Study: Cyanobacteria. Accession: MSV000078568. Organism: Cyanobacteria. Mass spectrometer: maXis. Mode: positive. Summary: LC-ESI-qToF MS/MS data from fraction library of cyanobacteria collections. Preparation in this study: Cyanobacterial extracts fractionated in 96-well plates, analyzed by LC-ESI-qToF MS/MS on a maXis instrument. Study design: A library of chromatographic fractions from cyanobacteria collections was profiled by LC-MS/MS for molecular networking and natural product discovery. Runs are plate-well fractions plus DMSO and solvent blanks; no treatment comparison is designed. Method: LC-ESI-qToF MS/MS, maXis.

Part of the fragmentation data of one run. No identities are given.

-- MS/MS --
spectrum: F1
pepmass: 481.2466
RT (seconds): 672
ProductMz    intensity
441.296      1.000
442.297      0.288
443.308      0.288
413.277      0.202
478.790      0.202
257.308      0.199
143.152      0.192
134.088      0.178
479.316      0.178
433.324      0.171
352.201      0.168
444.311      0.161
221.229      0.154
226.946      0.151

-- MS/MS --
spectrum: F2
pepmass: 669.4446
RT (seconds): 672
ProductMz    intensity
311.295      1.000
667.399      0.899
312.296      0.709
362.928      0.709
283.263      0.690
637.351      0.513
265.956      0.443
447.313      0.386
136.114      0.342
599.277      0.329
358.958      0.323
371.359      0.323
537.919      0.323
226.948      0.310

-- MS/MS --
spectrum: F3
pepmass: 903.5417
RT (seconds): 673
ProductMz    intensity
901.578      1.000
623.279      0.814
624.281      0.435
226.948      0.418
900.702      0.337
622.274      0.314
899.690      0.308
839.491      0.303
561.245      0.276
573.251      0.239
575.255      0.224
833.446      0.201
362.916      0.197
899.509      0.182

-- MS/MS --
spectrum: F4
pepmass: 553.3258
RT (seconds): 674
ProductMz    intensity
497.276      1.000
551.352      0.604
550.623      0.369
551.631      0.214
498.279      0.179
441.216      0.119
442.211      0.109
551.491      0.088
240.266      0.066
551.698      0.066
550.946      0.059
505.361      0.057
352.892      0.056
492.563      0.056

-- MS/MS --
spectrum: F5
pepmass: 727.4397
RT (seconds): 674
ProductMz    intensity
725.404      1.000
685.436      0.778
686.438      0.506
725.654      0.494
390.121      0.399
257.099      0.380
293.139      0.367
321.686      0.354
655.460      0.348
684.604      0.348
505.379      0.335
725.540      0.335
354.907      0.329
568.332      0.329

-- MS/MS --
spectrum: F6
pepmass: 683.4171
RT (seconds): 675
ProductMz    intensity
681.375      1.000
681.875      0.516
613.330      0.421
311.293      0.224
226.946      0.201
279.120      0.191
149.084      0.174
229.147      0.168
283.267      0.168
301.126      0.168
614.341      0.168
175.097      0.161
351.046      0.161
378.893      0.161

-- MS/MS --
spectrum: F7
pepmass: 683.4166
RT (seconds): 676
ProductMz    intensity
681.371      1.000
681.882      0.912
613.348      0.343
101.891      0.299
565.282      0.289
680.431      0.289
381.237      0.284
634.874      0.284
553.355      0.279
300.309      0.274
467.321      0.255
496.293      0.255
380.930      0.250
226.954      0.245

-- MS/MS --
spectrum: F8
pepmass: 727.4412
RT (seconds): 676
ProductMz    intensity
725.894      1.000
685.434      0.695
686.429      0.662
725.402      0.510
294.941      0.430
725.468      0.417
667.450      0.404
683.022      0.404
725.520      0.358
291.242      0.344
703.942      0.338
524.830      0.331
661.358      0.331
522.610      0.324

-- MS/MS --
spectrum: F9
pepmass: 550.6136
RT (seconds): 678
ProductMz    intensity
481.256      1.000
547.566      0.750
548.400      0.720
548.507      0.560
308.336      0.530
254.243      0.520
518.416      0.520
543.375      0.510
547.431      0.490
413.890      0.470
548.842      0.460
108.081      0.450
302.007      0.450
471.316      0.440

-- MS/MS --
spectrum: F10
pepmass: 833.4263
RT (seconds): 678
ProductMz    intensity
226.952      1.000
555.221      0.681
605.239      0.647
831.612      0.531
831.658      0.430
830.524      0.391
606.234      0.357
771.490      0.338
681.388      0.324
634.878      0.299
831.484      0.280
583.249      0.270
769.464      0.270
829.712      0.270

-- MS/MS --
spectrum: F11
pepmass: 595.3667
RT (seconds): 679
ProductMz    intensity
226.951      1.000
593.831      0.855
593.270      0.551
592.468      0.478
171.089      0.413
182.973      0.413
430.943      0.399
593.330      0.391
314.250      0.384
293.172      0.377
327.277      0.370
509.273      0.370
519.316      0.370
200.110      0.362

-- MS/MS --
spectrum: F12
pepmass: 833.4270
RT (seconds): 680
ProductMz    intensity
555.218      1.000
226.952      0.741
605.238      0.452
430.906      0.323
583.250      0.306
830.647      0.276
557.240      0.267
556.225      0.254
717.458      0.246
829.654      0.246
243.937      0.228
747.922      0.220
831.674      0.215
173.078      0.211

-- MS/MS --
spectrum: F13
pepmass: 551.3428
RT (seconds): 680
ProductMz    intensity
481.257      1.000
482.262      0.842
492.560      0.737
312.293      0.722
497.268      0.489
390.714      0.459
549.442      0.399
533.342      0.391
122.100      0.383
548.547      0.376
549.360      0.376
173.078      0.361
425.217      0.361
155.067      0.354

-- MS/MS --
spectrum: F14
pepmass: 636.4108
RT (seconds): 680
ProductMz    intensity
430.915      1.000
362.930      0.880
158.964      0.812
226.949      0.720
569.315      0.440
634.427      0.395
633.435      0.389
155.070      0.366
499.887      0.360
367.078      0.309
283.258      0.280
309.286      0.280
437.198      0.280
570.346      0.280

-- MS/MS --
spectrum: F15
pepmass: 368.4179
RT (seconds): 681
ProductMz    intensity
324.324      1.000
325.326      0.314
300.968      0.219
255.219      0.215
188.996      0.201
282.312      0.190
232.979      0.179
125.058      0.175
353.306      0.172
159.971      0.168
184.883      0.168
242.155      0.168
325.374      0.168
201.039      0.164

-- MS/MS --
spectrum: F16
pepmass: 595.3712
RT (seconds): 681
ProductMz    intensity
595.379      1.000
362.924      0.166
158.971      0.134
563.855      0.122
561.321      0.120
226.951      0.115
592.825      0.115
212.989      0.109
415.962      0.109
593.322      0.099
295.178      0.098
526.295      0.098
547.273      0.098
539.390      0.096

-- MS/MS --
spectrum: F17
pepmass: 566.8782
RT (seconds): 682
ProductMz    intensity
226.950      1.000
362.925      0.916
158.966      0.858
90.977       0.458
522.587      0.452
165.133      0.400
265.968      0.400
217.105      0.361
384.789      0.361
311.170      0.348
565.190      0.335
184.894      0.329
294.941      0.329
362.975      0.329

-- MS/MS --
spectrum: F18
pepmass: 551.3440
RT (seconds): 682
ProductMz    intensity
551.352      1.000
481.261      0.177
254.279      0.141
312.292      0.113
549.493      0.113
112.055      0.103
313.298      0.090
549.584      0.090
209.118      0.088
264.270      0.087
548.405      0.085
130.160      0.083
465.261      0.083
548.759      0.083

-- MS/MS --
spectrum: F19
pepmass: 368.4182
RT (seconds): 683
ProductMz    intensity
324.323      1.000
325.327      0.815
300.966      0.315
188.996      0.273
197.209      0.244
236.138      0.223
231.093      0.206
329.233      0.206
365.192      0.202
302.175      0.181
325.141      0.176
366.189      0.176
201.030      0.168
350.281      0.168

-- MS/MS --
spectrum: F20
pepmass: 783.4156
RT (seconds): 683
ProductMz    intensity
783.426      1.000
555.227      0.477
781.188      0.343
122.096      0.247
158.962      0.231
781.563      0.201
557.221      0.192
226.949      0.189
781.602      0.155
205.098      0.153
362.918      0.153
270.987      0.146
274.191      0.144
584.264      0.142

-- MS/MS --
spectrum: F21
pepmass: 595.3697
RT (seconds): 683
ProductMz    intensity
525.289      1.000
593.317      0.838
362.934      0.732
593.374      0.726
226.945      0.613
282.312      0.535
592.497      0.535
526.282      0.514
456.827      0.444
593.843      0.409
590.641      0.394
593.461      0.394
509.271      0.373
327.146      0.366

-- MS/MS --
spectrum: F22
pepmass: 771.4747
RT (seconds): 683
ProductMz    intensity
771.486      1.000
226.949      0.608
158.967      0.249
362.939      0.182
430.918      0.174
769.449      0.149
498.899      0.131
636.440      0.120
455.382      0.116
703.894      0.112
636.404      0.110
464.993      0.108
461.290      0.104
121.099      0.102

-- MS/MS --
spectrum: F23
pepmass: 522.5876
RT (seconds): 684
ProductMz    intensity
270.319      1.000
519.567      0.714
519.216      0.702
519.737      0.690
520.543      0.667
301.135      0.583
480.350      0.583
520.582      0.583
184.889      0.560
344.245      0.560
282.316      0.548
136.959      0.536
439.126      0.536
265.959      0.524

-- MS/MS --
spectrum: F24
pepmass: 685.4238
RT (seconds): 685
ProductMz    intensity
683.433      1.000
682.387      0.273
681.882      0.143
681.418      0.118
681.366      0.101
494.276      0.098
257.102      0.094
131.074      0.089
242.940      0.087
682.868      0.087
240.228      0.085
275.158      0.085
672.024      0.085
420.263      0.082

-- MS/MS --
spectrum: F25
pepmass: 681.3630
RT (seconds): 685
ProductMz    intensity
681.371      1.000
678.477      0.393
678.435      0.350
511.007      0.257
281.063      0.254
678.943      0.221
613.332      0.211
552.356      0.200
193.122      0.196
657.768      0.196
499.358      0.186
387.178      0.179
499.327      0.168
663.445      0.168

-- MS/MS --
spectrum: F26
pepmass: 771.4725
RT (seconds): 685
ProductMz    intensity
226.953      1.000
430.910      0.874
498.900      0.716
227.202      0.617
769.445      0.399
769.931      0.388
362.930      0.377
158.965      0.295
352.907      0.279
428.196      0.279
403.116      0.273
475.513      0.273
174.954      0.268
394.214      0.262

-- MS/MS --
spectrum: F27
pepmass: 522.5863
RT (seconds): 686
ProductMz    intensity
270.311      1.000
464.514      0.629
497.906      0.535
142.937      0.500
350.296      0.500
320.857      0.483
247.182      0.457
125.135      0.440
272.327      0.440
453.280      0.440
242.288      0.422
489.300      0.422
505.314      0.422
501.348      0.414

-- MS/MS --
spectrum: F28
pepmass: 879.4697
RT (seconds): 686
ProductMz    intensity
583.252      1.000
623.251      0.993
809.450      0.595
226.948      0.544
877.656      0.519
877.432      0.507
877.476      0.507
217.105      0.437
373.233      0.405
875.638      0.386
584.253      0.373
585.249      0.361
586.251      0.361
810.440      0.361

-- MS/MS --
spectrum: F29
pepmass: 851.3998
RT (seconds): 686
ProductMz    intensity
783.430      1.000
851.412      0.464
784.430      0.430
527.197      0.220
785.430      0.159
753.544      0.134
847.514      0.128
849.467      0.124
555.225      0.122
584.248      0.120
648.416      0.120
848.503      0.112
849.728      0.108
551.463      0.106

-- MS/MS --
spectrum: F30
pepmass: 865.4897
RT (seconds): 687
ProductMz    intensity
862.481      1.000
861.477      0.995
583.253      0.439
863.688      0.426
861.644      0.422
605.226      0.387
863.483      0.361
555.226      0.313
270.979      0.304
585.259      0.287
409.263      0.278
609.272      0.278
605.145      0.261
591.586      0.257

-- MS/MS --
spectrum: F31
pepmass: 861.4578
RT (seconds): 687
ProductMz    intensity
583.249      1.000
605.239      0.906
859.541      0.906
441.300      0.733
859.667      0.417
859.620      0.399
606.231      0.396
270.982      0.361
756.627      0.340
584.254      0.326
857.679      0.316
858.681      0.316
290.220      0.236
565.236      0.233

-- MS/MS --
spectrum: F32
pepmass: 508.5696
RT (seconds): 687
ProductMz    intensity
469.331      1.000
506.813      0.693
506.339      0.664
506.565      0.614
437.235      0.594
441.201      0.495
493.274      0.495
499.359      0.495
257.306      0.465
327.209      0.465
349.166      0.465
493.362      0.465
175.094      0.446
268.310      0.436

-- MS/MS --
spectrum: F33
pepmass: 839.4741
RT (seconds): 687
ProductMz    intensity
226.949      1.000
291.191      0.430
837.472      0.419
613.477      0.383
836.459      0.380
837.564      0.357
585.453      0.342
583.248      0.330
430.907      0.327
555.216      0.319
584.259      0.307
614.483      0.307
617.514      0.260
702.863      0.239

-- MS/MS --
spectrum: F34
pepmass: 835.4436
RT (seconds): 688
ProductMz    intensity
226.952      1.000
583.249      0.931
613.482      0.893
607.251      0.723
579.271      0.710
608.243      0.641
833.448      0.560
362.923      0.510
375.258      0.490
832.733      0.484
634.871      0.465
611.500      0.459
566.883      0.440
833.617      0.409

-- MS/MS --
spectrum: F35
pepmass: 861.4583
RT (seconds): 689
ProductMz    intensity
859.537      1.000
583.253      0.880
605.237      0.553
441.295      0.526
857.685      0.488
584.260      0.405
606.233      0.405
858.686      0.330
859.687      0.320
859.463      0.311
859.628      0.311
585.256      0.202
785.614      0.197
609.270      0.193

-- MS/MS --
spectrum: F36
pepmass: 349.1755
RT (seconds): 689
ProductMz    intensity
212.244      1.000
347.157      0.786
347.219      0.786
140.102      0.732
304.189      0.679
347.189      0.661
263.118      0.643
347.125      0.572

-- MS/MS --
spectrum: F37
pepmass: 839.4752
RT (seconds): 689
ProductMz    intensity
583.256      1.000
613.479      0.990
836.464      0.563
614.480      0.521
226.951      0.475
836.543      0.381
313.278      0.371
498.909      0.339
555.222      0.325
341.052      0.318
615.481      0.311
158.964      0.304
362.924      0.283
617.505      0.269

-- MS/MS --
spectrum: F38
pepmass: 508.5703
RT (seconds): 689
ProductMz    intensity
469.328      1.000
506.571      0.961
371.172      0.910
437.253      0.782
147.132      0.692
439.173      0.641
466.490      0.628
441.301      0.615
271.324      0.590
435.225      0.590
257.303      0.577
505.238      0.577
163.145      0.564
451.787      0.564

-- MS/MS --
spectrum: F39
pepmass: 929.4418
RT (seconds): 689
ProductMz    intensity
861.479      1.000
863.475      0.401
862.482      0.380
865.502      0.269
508.584      0.179
605.240      0.158
926.704      0.133
925.716      0.114
583.247      0.113
429.371      0.111
859.454      0.109
864.463      0.109
670.479      0.108
796.437      0.101

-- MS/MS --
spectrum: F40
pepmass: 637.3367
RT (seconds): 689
ProductMz    intensity
634.412      1.000
635.417      0.725
226.953      0.513
430.913      0.487
227.953      0.284
283.268      0.284
633.455      0.261
569.312      0.248
471.937      0.219
566.890      0.219
499.924      0.216
505.768      0.193
634.907      0.190
158.965      0.186

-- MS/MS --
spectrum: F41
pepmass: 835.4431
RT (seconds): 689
ProductMz    intensity
613.482      1.000
226.955      0.537
583.250      0.523
614.491      0.474
291.201      0.340
833.437      0.277
585.451      0.266
607.272      0.260
555.220      0.254
556.229      0.249
353.259      0.237
583.424      0.183
675.496      0.183
359.125      0.180

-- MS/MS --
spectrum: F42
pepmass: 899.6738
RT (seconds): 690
ProductMz    intensity
349.201      1.000
643.445      0.979
835.463      0.691
455.313      0.521
897.761      0.436
270.996      0.399
622.270      0.399
551.506      0.394
658.473      0.372
865.519      0.367
589.286      0.351
623.273      0.340
593.235      0.324
644.460      0.324

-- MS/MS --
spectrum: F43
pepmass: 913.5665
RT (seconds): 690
ProductMz    intensity
494.563      1.000
495.566      0.618
783.437      0.381
910.724      0.340
861.489      0.335
591.259      0.330
909.704      0.293
631.312      0.288
387.174      0.284
911.635      0.279
482.571      0.274
638.842      0.274
751.541      0.270
669.520      0.256

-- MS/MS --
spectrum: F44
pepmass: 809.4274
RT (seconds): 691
ProductMz    intensity
553.203      1.000
345.261      0.918
226.950      0.883
807.367      0.791
204.100      0.709
429.341      0.686
807.545      0.686
587.476      0.663
270.995      0.616
554.223      0.616
807.650      0.616
195.128      0.604
591.397      0.604
495.249      0.593

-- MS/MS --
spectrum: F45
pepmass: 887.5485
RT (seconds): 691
ProductMz    intensity
609.263      1.000
883.692      0.701
549.246      0.665
885.626      0.598
441.297      0.521
885.690      0.515
610.268      0.510
840.494      0.495
841.683      0.490
884.693      0.454
455.316      0.418
313.265      0.392
469.291      0.366
861.463      0.351

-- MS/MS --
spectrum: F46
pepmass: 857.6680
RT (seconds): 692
ProductMz    intensity
583.251      1.000
605.236      0.537
584.256      0.360
441.297      0.355
857.674      0.204
650.459      0.146
323.197      0.138
855.495      0.130
329.027      0.122
459.339      0.122
195.056      0.117
606.244      0.114
631.500      0.104
855.680      0.104

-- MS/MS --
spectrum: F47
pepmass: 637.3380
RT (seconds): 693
ProductMz    intensity
634.413      1.000
635.408      0.882
362.928      0.789
634.913      0.622
498.899      0.586
226.951      0.455
430.911      0.402
569.321      0.374
311.306      0.333
574.503      0.285
605.402      0.260
634.485      0.248
635.559      0.240
608.440      0.224

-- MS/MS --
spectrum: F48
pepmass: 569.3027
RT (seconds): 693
ProductMz    intensity
226.953      1.000
362.922      0.746
430.909      0.587
567.289      0.587
158.961      0.571
282.310      0.357
566.630      0.349
327.322      0.341
375.246      0.341
511.554      0.341
520.583      0.341
532.210      0.341
268.289      0.333
286.307      0.333

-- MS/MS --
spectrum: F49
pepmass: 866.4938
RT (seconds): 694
ProductMz    intensity
863.478      1.000
862.477      0.888
864.475      0.309
585.257      0.246
583.253      0.235
584.251      0.196
864.769      0.133
607.241      0.123
324.199      0.106
609.262      0.106
797.444      0.100
598.397      0.091
270.987      0.087
667.424      0.085

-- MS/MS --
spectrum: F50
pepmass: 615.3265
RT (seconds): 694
ProductMz    intensity
613.338      1.000
615.335      0.740
612.395      0.265
612.904      0.170
613.407      0.122
578.883      0.116
612.851      0.116
612.266      0.111
575.537      0.109
611.404      0.099
611.917      0.099
223.094      0.095
591.062      0.095
269.971      0.092

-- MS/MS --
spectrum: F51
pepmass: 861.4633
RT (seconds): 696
ProductMz    intensity
583.252      1.000
605.239      0.423
859.538      0.379
584.255      0.237
857.689      0.217
606.238      0.170
441.294      0.145
301.211      0.133
858.694      0.133
859.676      0.127
585.248      0.113
329.026      0.103
607.241      0.100
797.444      0.083

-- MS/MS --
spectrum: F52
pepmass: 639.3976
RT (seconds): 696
ProductMz    intensity
639.407      1.000
637.348      0.393
637.853      0.386
283.263      0.167
637.412      0.161
570.313      0.093
310.298      0.092
170.093      0.089
392.192      0.074
212.988      0.073
488.277      0.073
569.309      0.070
251.211      0.066
420.225      0.066

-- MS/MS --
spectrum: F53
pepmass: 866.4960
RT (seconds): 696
ProductMz    intensity
863.480      1.000
862.478      0.984
583.253      0.279
864.481      0.224
584.253      0.181
605.242      0.153
585.259      0.133
609.265      0.120
797.450      0.112
861.484      0.111
606.240      0.109
270.984      0.105
607.232      0.090
591.269      0.081

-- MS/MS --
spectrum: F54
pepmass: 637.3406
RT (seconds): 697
ProductMz    intensity
637.349      1.000
430.910      0.162
498.901      0.145
634.453      0.136
635.557      0.133
634.419      0.128
226.951      0.108
602.740      0.094
615.156      0.090
499.904      0.089
635.800      0.080
635.399      0.078
109.098      0.077
177.118      0.077

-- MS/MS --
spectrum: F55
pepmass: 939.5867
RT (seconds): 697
ProductMz    intensity
939.599      1.000
494.562      0.180
522.589      0.149
660.358      0.146
495.564      0.145
684.353      0.114
395.171      0.112
683.355      0.090
659.362      0.083
811.650      0.083
877.440      0.077
936.722      0.077
442.318      0.076
494.490      0.074

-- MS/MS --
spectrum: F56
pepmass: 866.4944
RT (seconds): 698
ProductMz    intensity
862.476      1.000
863.477      0.907
864.479      0.487
866.505      0.393
584.257      0.260
606.238      0.217
585.247      0.187
583.254      0.185
607.239      0.162
270.986      0.133
861.474      0.133
329.021      0.129
593.268      0.121
864.763      0.111

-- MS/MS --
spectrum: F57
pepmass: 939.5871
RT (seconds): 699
ProductMz    intensity
939.599      1.000
659.355      0.124
683.357      0.104
937.666      0.064
777.530      0.046
495.563      0.041
284.269      0.038
522.588      0.032
494.567      0.030
935.663      0.029
97.029       0.028
660.367      0.028
684.359      0.028
314.276      0.026

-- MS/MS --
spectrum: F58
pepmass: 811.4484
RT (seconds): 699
ProductMz    intensity
811.457      1.000
583.249      0.249
555.220      0.211
809.455      0.118
587.456      0.105
523.471      0.086
809.590      0.076
291.198      0.071
584.245      0.071
585.439      0.065
585.257      0.063
608.714      0.055
556.219      0.053
586.245      0.052

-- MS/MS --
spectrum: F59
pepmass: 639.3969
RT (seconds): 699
ProductMz    intensity
639.404      1.000
637.347      0.357
637.406      0.255
637.851      0.216
636.429      0.166
284.266      0.122
637.474      0.117
283.266      0.116
597.359      0.092
196.994      0.090
330.265      0.090
250.252      0.089
622.441      0.089
308.263      0.087

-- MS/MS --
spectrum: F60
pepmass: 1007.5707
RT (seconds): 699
ProductMz    intensity
939.592      1.000
940.598      0.526
1005.229     0.174
941.610      0.139
797.665      0.117
441.293      0.112
158.970      0.108
602.422      0.108
226.952      0.101
811.457      0.101
969.144      0.101
265.127      0.099
431.262      0.099
683.361      0.099

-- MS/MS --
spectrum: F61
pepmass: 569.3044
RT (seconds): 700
ProductMz    intensity
569.311      1.000
523.574      0.113
567.624      0.111
133.090      0.109
346.246      0.105
265.962      0.098
567.409      0.092
291.201      0.090
158.964      0.085
217.100      0.081
550.329      0.081
299.344      0.079
326.368      0.079
413.258      0.079

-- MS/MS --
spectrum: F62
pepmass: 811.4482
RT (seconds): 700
ProductMz    intensity
555.219      1.000
583.251      0.815
584.257      0.392
556.221      0.245
809.521      0.194
585.250      0.179
809.451      0.136
291.193      0.126
586.253      0.125
226.973      0.119
585.433      0.117
809.564      0.109
123.119      0.104
469.797      0.104

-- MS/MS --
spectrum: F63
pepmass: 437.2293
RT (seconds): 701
ProductMz    intensity
437.235      1.000
435.285      0.093
434.284      0.074
435.239      0.071
435.197      0.070
392.858      0.061
363.205      0.056
427.705      0.056
169.196      0.049
175.038      0.049
434.404      0.049
285.277      0.048
312.206      0.048
357.142      0.048

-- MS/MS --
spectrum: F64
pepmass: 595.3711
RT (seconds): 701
ProductMz    intensity
595.380      1.000
593.326      0.615
526.295      0.198
593.824      0.187
313.274      0.181
525.288      0.172
579.423      0.130
531.370      0.121
577.515      0.121
547.305      0.119
271.151      0.117
311.093      0.115
467.359      0.115
509.254      0.112

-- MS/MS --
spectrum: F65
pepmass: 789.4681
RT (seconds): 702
ProductMz    intensity
789.479      1.000
563.465      0.380
325.237      0.281
564.469      0.229
605.483      0.125
177.118      0.106
313.277      0.104
787.452      0.103
787.593      0.101
504.221      0.094
559.440      0.089
650.431      0.088
307.241      0.086
786.449      0.086

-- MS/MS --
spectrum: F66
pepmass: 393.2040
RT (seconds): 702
ProductMz    intensity
391.198      1.000
172.115      0.635
298.148      0.565
226.948      0.541
229.784      0.529
170.963      0.506
266.145      0.435
305.207      0.435
391.247      0.412
391.325      0.282

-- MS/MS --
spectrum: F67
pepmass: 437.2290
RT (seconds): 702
ProductMz    intensity
437.235      1.000
434.290      0.163
435.220      0.103
184.899      0.091
207.112      0.091
144.104      0.082
435.188      0.078
321.205      0.076
150.027      0.074
261.109      0.071
226.227      0.067
204.031      0.064
215.259      0.061
367.201      0.061

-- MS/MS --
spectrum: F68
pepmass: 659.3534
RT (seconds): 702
ProductMz    intensity
659.361      1.000
657.363      0.364
657.545      0.140
655.507      0.119
656.412      0.112
614.456      0.101
615.519      0.090
184.882      0.089
527.779      0.083
578.756      0.083
656.504      0.083
595.397      0.080
398.834      0.076
245.058      0.074

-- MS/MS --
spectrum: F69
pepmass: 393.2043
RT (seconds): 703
ProductMz    intensity
393.209      1.000
237.072      0.060
391.246      0.051
390.242      0.049
241.198      0.048
149.024      0.047
158.962      0.044
280.894      0.044
391.194      0.044
391.154      0.043
259.084      0.041
376.356      0.041
391.119      0.041
391.271      0.038

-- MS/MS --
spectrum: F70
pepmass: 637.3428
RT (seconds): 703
ProductMz    intensity
637.348      1.000
226.950      0.374
283.263      0.299
634.446      0.207
569.313      0.204
362.925      0.176
379.189      0.162
540.477      0.155
430.915      0.146
533.396      0.144
122.097      0.128
263.086      0.125
467.288      0.125
377.169      0.118

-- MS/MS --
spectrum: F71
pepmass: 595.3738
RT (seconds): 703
ProductMz    intensity
595.380      1.000
593.321      0.599
593.823      0.541
525.280      0.178
593.633      0.120
593.376      0.102
167.178      0.096
337.271      0.096
424.659      0.091
347.157      0.089
501.151      0.087
255.281      0.085
254.277      0.080
341.166      0.078

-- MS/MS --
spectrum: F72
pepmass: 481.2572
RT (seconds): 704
ProductMz    intensity
481.260      1.000
441.304      0.115
141.166      0.090
479.142      0.086
478.236      0.081
256.308      0.078
271.287      0.074
311.934      0.074
454.224      0.074
443.057      0.069
479.291      0.068
392.190      0.066
342.321      0.064
462.509      0.064

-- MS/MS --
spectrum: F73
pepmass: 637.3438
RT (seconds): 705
ProductMz    intensity
637.351      1.000
226.949      0.363
430.914      0.298
569.312      0.254
634.395      0.198
159.970      0.162
635.382      0.154
191.189      0.152
452.289      0.146
634.916      0.146
635.732      0.144
309.280      0.136
568.031      0.136
635.673      0.129

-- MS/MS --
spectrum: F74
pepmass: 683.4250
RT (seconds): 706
ProductMz    intensity
681.883      1.000
681.376      0.573
681.510      0.306
441.306      0.281
681.440      0.276
505.312      0.251
395.678      0.246
408.094      0.246
409.204      0.246
475.332      0.246
359.197      0.236
268.168      0.231
283.261      0.231
680.446      0.231

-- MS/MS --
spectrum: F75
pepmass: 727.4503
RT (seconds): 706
ProductMz    intensity
727.459      1.000
685.435      0.148
725.403      0.131
158.965      0.077
376.199      0.077
547.477      0.073
245.111      0.071
725.868      0.071
197.195      0.070
658.376      0.063
337.273      0.061
452.892      0.061
705.973      0.061
725.910      0.061

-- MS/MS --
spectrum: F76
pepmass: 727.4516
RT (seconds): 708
ProductMz    intensity
727.457      1.000
685.436      0.178
725.409      0.129
686.445      0.090
664.435      0.083
255.930      0.079
724.280      0.072
612.484      0.062
725.908      0.062
419.213      0.059
689.592      0.057
690.972      0.056
312.314      0.053
403.373      0.052

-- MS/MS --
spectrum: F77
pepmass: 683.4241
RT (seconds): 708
ProductMz    intensity
681.384      1.000
681.877      0.351
494.556      0.301
681.611      0.297
613.342      0.289
657.580      0.239
331.238      0.230
355.076      0.230
375.204      0.213
360.265      0.205
618.405      0.205
639.351      0.201
429.285      0.192
569.337      0.192

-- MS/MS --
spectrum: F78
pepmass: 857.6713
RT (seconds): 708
ProductMz    intensity
583.250      1.000
605.236      0.462
270.983      0.309
494.555      0.275
606.234      0.255
855.664      0.244
329.034      0.236
441.300      0.234
571.472      0.210
855.586      0.208
855.471      0.200
584.253      0.197
503.246      0.158
854.579      0.158

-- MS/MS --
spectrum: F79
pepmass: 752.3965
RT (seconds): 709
ProductMz    intensity
709.380      1.000
711.380      0.560
710.383      0.499
712.381      0.235
749.518      0.068
713.386      0.059
750.515      0.054
693.347      0.043
695.348      0.043
469.277      0.039
653.319      0.029
750.401      0.024
286.248      0.023
711.492      0.022

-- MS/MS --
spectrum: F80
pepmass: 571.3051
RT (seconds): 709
ProductMz    intensity
569.314      1.000
571.314      0.306
550.555      0.125
226.949      0.109
407.197      0.094
363.917      0.093
568.326      0.091
526.924      0.082
501.209      0.078
529.828      0.077
155.850      0.075
509.344      0.075
173.076      0.073
301.181      0.073

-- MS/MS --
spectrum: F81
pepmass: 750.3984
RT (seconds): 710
ProductMz    intensity
709.378      1.000
710.381      0.520
711.376      0.506
712.380      0.238
713.380      0.056
693.345      0.041
750.403      0.032
695.346      0.022

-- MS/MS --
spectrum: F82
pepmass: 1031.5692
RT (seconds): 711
ProductMz    intensity
1031.579     1.000
345.015      0.179
861.492      0.146
555.247      0.124
862.493      0.124
865.504      0.122
371.174      0.118
894.864      0.107
284.137      0.105
628.418      0.102
1029.673     0.098
396.194      0.096
1027.641     0.094
465.229      0.091

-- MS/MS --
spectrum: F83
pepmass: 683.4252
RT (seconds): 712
ProductMz    intensity
683.430      1.000
681.376      0.202
681.879      0.172
618.410      0.070
602.906      0.066
494.300      0.065
311.932      0.062
643.095      0.062
679.556      0.060
613.396      0.059
411.167      0.056
679.727      0.056
552.347      0.055
507.144      0.054

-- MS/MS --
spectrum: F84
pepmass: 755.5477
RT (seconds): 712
ProductMz    intensity
753.545      1.000
711.377      0.871
712.380      0.590
710.382      0.418
713.384      0.176
497.310      0.148
755.558      0.147
469.271      0.128
714.386      0.093
525.341      0.067
499.308      0.063
470.281      0.060
695.342      0.054
498.308      0.052

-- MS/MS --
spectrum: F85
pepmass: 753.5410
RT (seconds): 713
ProductMz    intensity
709.380      1.000
753.550      0.931
711.381      0.902
710.384      0.623
712.382      0.407
713.386      0.102
497.306      0.090
469.276      0.056
693.349      0.046
694.354      0.037
470.274      0.035
525.340      0.035
751.405      0.030
750.397      0.026

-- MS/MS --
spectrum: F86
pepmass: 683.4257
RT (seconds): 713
ProductMz    intensity
683.435      1.000
681.386      0.282
681.870      0.201
681.524      0.103
393.207      0.089
158.965      0.087
680.478      0.087
586.492      0.081
226.958      0.079
155.066      0.077
215.238      0.077
243.127      0.077
297.244      0.077
680.862      0.076

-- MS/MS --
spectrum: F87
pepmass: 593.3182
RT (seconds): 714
ProductMz    intensity
593.324      1.000
525.281      0.410
591.370      0.311
591.410      0.256
244.140      0.205
577.559      0.205
591.507      0.201
530.286      0.181
530.791      0.177
233.119      0.174
336.271      0.174
142.054      0.164
509.268      0.164
337.275      0.157

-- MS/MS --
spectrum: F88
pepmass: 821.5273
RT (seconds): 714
ProductMz    intensity
753.546      1.000
754.550      0.729
818.607      0.158
755.461      0.140
775.504      0.130
571.189      0.128
583.264      0.123
598.395      0.111
497.306      0.107
525.363      0.107
390.215      0.105
561.360      0.105
817.525      0.103
819.471      0.103

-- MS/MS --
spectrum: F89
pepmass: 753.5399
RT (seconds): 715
ProductMz    intensity
753.551      1.000
709.382      0.966
711.382      0.885
710.386      0.620
712.384      0.429
713.385      0.083
469.277      0.056
497.312      0.050
695.348      0.035
693.350      0.030
525.341      0.024
313.270      0.023
694.356      0.021
470.280      0.020

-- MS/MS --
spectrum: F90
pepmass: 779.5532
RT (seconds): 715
ProductMz    intensity
497.310      1.000
523.326      0.639
777.549      0.308
239.241      0.294
498.306      0.281
775.623      0.268
524.326      0.207
499.316      0.204
557.771      0.194
523.472      0.177
243.088      0.171
265.256      0.171
285.237      0.171
203.052      0.167

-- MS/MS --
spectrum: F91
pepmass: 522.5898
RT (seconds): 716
ProductMz    intensity
522.596      1.000
503.313      0.087
520.319      0.075
270.310      0.065
271.321      0.060
442.297      0.056
309.161      0.055
464.516      0.053
520.575      0.053
502.351      0.049
453.442      0.048
309.217      0.047
338.234      0.045
520.805      0.045
